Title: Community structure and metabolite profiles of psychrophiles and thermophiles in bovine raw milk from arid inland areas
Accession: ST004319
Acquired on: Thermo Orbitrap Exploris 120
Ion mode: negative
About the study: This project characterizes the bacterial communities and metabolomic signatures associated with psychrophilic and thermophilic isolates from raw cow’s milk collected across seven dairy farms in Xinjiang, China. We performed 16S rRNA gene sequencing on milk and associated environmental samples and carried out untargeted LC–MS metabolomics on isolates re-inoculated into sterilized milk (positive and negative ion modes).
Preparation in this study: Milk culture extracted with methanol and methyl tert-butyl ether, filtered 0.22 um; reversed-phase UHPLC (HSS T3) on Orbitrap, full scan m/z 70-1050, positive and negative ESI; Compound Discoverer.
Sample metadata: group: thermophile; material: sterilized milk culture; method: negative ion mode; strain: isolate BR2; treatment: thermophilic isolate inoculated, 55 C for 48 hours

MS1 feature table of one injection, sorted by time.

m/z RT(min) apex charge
624.2610 6.62 3.8e4 -
410.2477 6.62 4.7e4 -
965.2805 6.62 4.2e4 -
323.1546 6.63 9.3e4 -
533.1424 6.63 6.1e4 -
109.0047 6.63 1.7e5 -
769.1164 6.63 4.9e4 -
733.3641 6.64 5.2e4 -
353.3070 6.64 4.8e4 -
773.0552 6.64 9.3e4 -
239.0679 6.64 6.6e4 -
125.9293 6.64 6.4e4 -
907.1902 6.64 6.3e4 -
597.1570 6.64 6.1e4 -
280.2373 6.64 5.0e4 -
325.2394 6.65 1.5e5 -
327.2550 6.65 1.1e5 -
416.3390 6.65 9.5e4 -
270.2527 6.65 5.5e4 -
813.3400 6.65 5.5e4 -
406.3083 6.65 7.0e4 -
477.1305 6.65 7.0e4 -
377.2489 6.65 5.4e4 -
234.1507 6.66 8.6e4 -
650.0920 6.66 8.2e4 -
633.1697 6.66 5.2e4 -
699.1368 6.66 4.9e4 -
837.0676 6.66 8.7e4 -
693.1357 6.66 8.1e4 -
531.1197 6.66 6.9e4 -
377.2328 6.66 4.7e4 -
856.1997 6.66 1.1e5 -
657.1941 6.66 1.1e5 1
774.5109 6.66 6.1e4 -
341.2705 6.66 6.0e4 -
576.1139 6.66 5.3e4 -
622.1929 6.67 7.3e4 -
643.2693 6.67 5.8e4 -
614.3949 6.67 5.8e4 -
508.2837 6.67 5.2e4 -
